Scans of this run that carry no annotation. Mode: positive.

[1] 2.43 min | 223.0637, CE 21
52.0800 (129)
99.0441 (185)
149.0232 (175)
163.9413 (128)
164.9205 (177)
203.0854 (788)
203.1857 (138)
207.0320 (640)
209.0110 (146)
223.0636 (9999)

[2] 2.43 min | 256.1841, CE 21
80.9478 (633)
88.0756 (290)
194.0090 (1486)
195.0137 (192)
198.8622 (196)
256.1841 (9999)

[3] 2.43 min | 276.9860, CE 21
120.9905 (698)
149.0233 (1787)
190.0223 (752)
200.0950 (827)
221.1176 (1621)
235.1694 (1675)
262.9708 (2785)
273.2419 (930)
276.9860 (9999)

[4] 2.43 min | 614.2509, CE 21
104.9863 (8540)
107.9412 (9999)
122.0261 (7608)
135.9428 (8572)
157.1284 (9035)
212.2475 (9530)
262.9651 (8187)
465.8316 (7904)

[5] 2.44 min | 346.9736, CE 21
80.9478 (395)
106.0037 (302)
120.8315 (268)
194.9634 (262)
260.9911 (1055)
269.7133 (294)
272.9915 (1108)
275.0066 (464)
276.9867 (543)
291.0018 (9223)
305.0175 (9999)
309.0121 (615)
318.2835 (286)
323.0281 (559)
346.9743 (1754)

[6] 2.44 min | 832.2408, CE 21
112.0640 (592)
155.9164 (587)
203.0857 (3357)
221.0834 (777)
239.0953 (1035)
260.0383 (511)
276.3470 (691)
281.0509 (1488)
285.0112 (569)
299.0619 (1578)
308.8099 (589)
341.0204 (536)
348.6611 (483)
355.0699 (4909)
356.0696 (855)
359.0281 (706)
389.4778 (528)
415.0379 (1104)
429.0878 (964)
565.8837 (546)
578.2089 (502)
637.1656 (498)
832.2411 (9999)

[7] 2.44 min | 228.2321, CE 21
91.0185 (411)
93.0665 (574)
97.9555 (453)
185.8204 (549)
216.0412 (979)
228.2320 (9999)

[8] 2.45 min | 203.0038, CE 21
161.0962 (1295)
172.9926 (752)
184.1698 (770)
184.9932 (1197)
188.9877 (1936)
203.0038 (9999)

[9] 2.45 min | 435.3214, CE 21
202.0657 (4711)
289.7442 (3598)
291.1545 (3127)
318.9437 (9999)
326.2364 (3020)
335.8237 (3606)

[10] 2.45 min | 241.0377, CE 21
71.9779 (1914)
102.1277 (7294)
107.0590 (1929)
193.2220 (1998)
203.0850 (9999)
241.0377 (2227)

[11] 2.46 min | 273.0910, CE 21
273.0910 (9999)
273.1672 (84)
273.1852 (107)
273.2213 (51)

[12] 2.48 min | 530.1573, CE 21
61.0873 (9999)
83.9005 (9940)
120.0167 (7402)
120.1529 (8520)
208.9091 (8066)

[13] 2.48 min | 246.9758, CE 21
60.9404 (2178)
112.0705 (2175)
203.0853 (9999)
214.1034 (2120)
233.0324 (2507)

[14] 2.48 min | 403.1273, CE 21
187.1538 (718)
203.0851 (4043)
262.9704 (2590)
276.9864 (9999)
294.9967 (1384)
373.7753 (819)
398.0798 (770)
403.1262 (4060)

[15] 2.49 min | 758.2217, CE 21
122.9152 (249)
149.0447 (737)
149.0520 (241)
167.0554 (293)
184.0729 (285)
203.0849 (1193)
221.0849 (717)
225.0429 (377)
239.0953 (569)
281.0511 (1608)
299.0620 (2778)
312.8166 (255)
341.0178 (873)
355.0702 (1106)
359.0277 (1538)
377.4473 (222)
378.9958 (261)
379.8806 (245)
415.0357 (1356)
429.0889 (1205)
503.1072 (1092)
514.5660 (240)
711.4165 (269)
758.2213 (9999)

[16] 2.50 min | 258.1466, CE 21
57.0701 (6111)
58.0611 (7043)
70.0922 (6223)
82.9450 (9999)
125.0632 (5790)
180.0954 (6898)
196.0051 (6566)

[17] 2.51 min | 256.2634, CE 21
80.9478 (144)
82.9450 (58)
138.9066 (51)
194.0094 (283)
203.0858 (266)
256.2634 (9999)

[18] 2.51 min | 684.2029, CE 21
73.0468 (645)
138.1071 (395)
146.1921 (364)
149.0449 (468)
221.0843 (1313)
225.0432 (468)
239.0946 (332)
267.1620 (411)
281.0503 (542)
299.0616 (699)
331.0675 (398)
341.0179 (1478)
355.0704 (2558)
359.0281 (2593)
409.7212 (330)
429.0892 (4177)
684.2029 (9999)

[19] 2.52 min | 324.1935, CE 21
96.9217 (1864)
203.0851 (9999)
275.0723 (1695)

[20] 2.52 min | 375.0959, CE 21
102.9760 (186)
130.1148 (216)
137.1555 (194)
260.9928 (204)
262.9716 (281)
276.9864 (4140)
291.0019 (9999)
294.9953 (380)
309.0128 (993)
375.0954 (5205)

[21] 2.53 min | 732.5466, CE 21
117.0910 (2976)
173.0801 (733)
184.0733 (986)
337.2846 (591)
347.6581 (644)
489.1071 (734)
512.5181 (648)
620.9275 (735)
644.3405 (835)
647.1180 (743)
732.5460 (9999)

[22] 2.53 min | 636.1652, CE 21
125.0680 (6357)
157.0800 (5561)
438.9665 (9999)
526.2167 (6132)
555.0894 (8017)

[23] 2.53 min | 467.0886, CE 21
151.9941 (822)
164.8370 (770)
176.0994 (839)
183.2354 (796)
199.0732 (948)
208.8985 (779)
359.7948 (789)
363.0052 (980)
378.9998 (3427)
386.0023 (820)
393.0158 (9999)
411.0256 (3532)

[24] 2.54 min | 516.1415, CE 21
61.0639 (4388)
70.9605 (4315)
99.9047 (5241)
187.0362 (5223)
278.0748 (5708)
393.0157 (9999)
434.6873 (4776)
509.5565 (4804)

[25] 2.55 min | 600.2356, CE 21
67.0441 (1514)
87.9352 (1656)
102.1277 (1727)
194.1406 (1643)
203.0849 (9999)
344.2215 (1474)
452.8148 (1793)
520.2658 (1860)

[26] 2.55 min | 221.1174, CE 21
51.9211 (562)
147.8953 (473)
151.0754 (949)
161.0959 (584)
221.1171 (9999)

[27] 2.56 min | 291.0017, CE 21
80.9479 (1208)
186.2208 (724)
203.0849 (3767)
221.1536 (1074)
246.9754 (1075)
260.9907 (1014)
276.9851 (4804)
291.0020 (9999)

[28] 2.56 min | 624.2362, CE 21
80.9477 (1853)
103.9909 (1769)
147.0404 (1952)
203.0852 (9999)
225.0435 (2385)
239.0943 (1915)
272.0096 (1947)
284.3504 (1842)
295.1038 (2416)
312.7492 (1659)
487.8008 (1943)
516.7828 (2121)
624.2332 (4377)

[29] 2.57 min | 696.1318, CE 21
138.1042 (8090)
170.1182 (8271)
176.1091 (8603)
498.9320 (9740)
512.9484 (9999)

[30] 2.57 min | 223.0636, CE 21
140.1181 (148)
145.0646 (215)
149.0234 (317)
164.9207 (208)
164.9303 (207)
201.8819 (160)
207.0325 (529)
223.0637 (9999)

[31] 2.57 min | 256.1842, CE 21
80.9478 (467)
194.0095 (1393)
256.1841 (9999)

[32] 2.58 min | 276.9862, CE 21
52.0032 (1381)
70.9516 (1171)
80.0310 (1358)
155.9269 (1375)
221.1175 (2722)
235.1694 (2555)
262.9707 (3347)
276.9861 (9999)

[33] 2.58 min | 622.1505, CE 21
70.1007 (2174)
80.9479 (3134)
203.0850 (9999)
207.1384 (2303)
344.8317 (2130)
452.9828 (2907)
499.0239 (5937)

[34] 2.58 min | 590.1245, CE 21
95.0520 (9999)
109.1507 (8193)
134.8457 (9071)
197.7628 (9613)
392.1867 (8339)
424.9483 (9989)
444.9977 (8705)
501.0944 (8305)

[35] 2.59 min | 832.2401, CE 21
149.0449 (626)
203.0851 (3115)
221.0847 (1321)
225.0432 (879)
278.1797 (451)
281.0516 (1105)
295.1038 (539)
299.0613 (1681)
321.8035 (511)
355.0702 (4157)
359.0273 (708)
415.0371 (794)
624.8265 (532)
682.5999 (550)
832.2401 (9999)

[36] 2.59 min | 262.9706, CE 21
76.9409 (1932)
179.8893 (1892)
262.9702 (9999)

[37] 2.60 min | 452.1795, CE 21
60.0809 (3742)
87.9686 (1866)
89.1139 (2080)
192.1266 (2074)
203.0853 (9999)
359.9101 (2016)
413.1194 (2174)
448.6598 (2085)

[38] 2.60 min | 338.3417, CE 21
164.1113 (1010)
239.1856 (1084)
253.9033 (1112)
322.3554 (1011)
338.3417 (9999)

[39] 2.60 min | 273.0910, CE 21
273.0909 (9999)
273.1672 (85)
273.1856 (124)

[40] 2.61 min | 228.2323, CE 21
82.9250 (564)
121.9800 (537)
202.0780 (3938)
203.0851 (913)
216.0410 (1515)
228.2320 (9999)

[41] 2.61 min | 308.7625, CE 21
80.9479 (9999)
82.9449 (1660)
107.8899 (1197)
308.7635 (1903)

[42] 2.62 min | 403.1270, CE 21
70.8827 (944)
72.9428 (805)
80.9480 (818)
150.0400 (720)
201.0723 (776)
202.0773 (4990)
203.0826 (969)
262.9706 (1661)
263.2012 (912)
276.9859 (9999)
340.3022 (721)
345.3858 (731)
403.1256 (4101)

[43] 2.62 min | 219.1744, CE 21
131.8297 (366)
149.0600 (508)
171.8012 (373)
195.8998 (403)
197.8999 (422)
203.0851 (545)
205.0013 (492)
219.1743 (9999)

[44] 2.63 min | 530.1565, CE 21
96.1133 (1133)
125.0048 (1279)
148.1255 (1168)
167.2162 (1250)
202.0779 (9999)
203.0849 (2390)
205.9526 (1359)
216.1362 (1184)

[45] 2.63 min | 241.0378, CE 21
102.1276 (7398)
115.1556 (1204)
120.9274 (1069)
202.0778 (9999)
227.0217 (1383)

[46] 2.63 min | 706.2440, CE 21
76.9749 (1399)
88.8683 (1795)
116.8485 (1455)
192.2065 (1450)
202.0777 (9999)
203.0818 (2240)
399.3529 (1650)
575.4756 (1615)

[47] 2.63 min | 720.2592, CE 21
78.9537 (1858)
113.9816 (1388)
155.1048 (1518)
202.0777 (9999)
203.0829 (1457)
241.2199 (1368)
255.1364 (1276)
302.1862 (1240)
384.9479 (1442)
574.0266 (1359)
593.1969 (1488)
707.9433 (1467)

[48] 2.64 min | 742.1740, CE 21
92.0944 (1371)
178.0012 (1171)
202.0773 (9999)
203.0835 (1852)
296.6736 (1367)
379.3018 (1239)
424.3720 (1304)
465.9985 (1535)
512.9494 (2937)
639.0070 (1593)

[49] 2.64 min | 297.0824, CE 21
53.9175 (2578)
207.1850 (3547)
281.0508 (9999)
297.0831 (7558)

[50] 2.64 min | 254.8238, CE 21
66.0649 (4729)
80.9479 (9999)
138.9067 (8579)

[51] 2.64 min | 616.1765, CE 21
67.0933 (482)
70.9101 (423)
78.8794 (393)
85.9417 (419)
117.0914 (1006)
164.1266 (497)
175.1328 (501)
202.0779 (2644)
202.1473 (513)
599.4385 (679)
616.1771 (9999)

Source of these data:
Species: Homo sapiens; human cytomegalovirus
Acquired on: Thermo Orbitrap Exploris 240
Sample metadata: treatment: HCMV infection with vehicle (water); material: cultured primary fibroblast cells; method: positive mode, reversed phase C18; strain: primary human foreskin fibroblasts (HFF); time: 72 hours post infection; dna synthesis inhibtor: H20 Time
Data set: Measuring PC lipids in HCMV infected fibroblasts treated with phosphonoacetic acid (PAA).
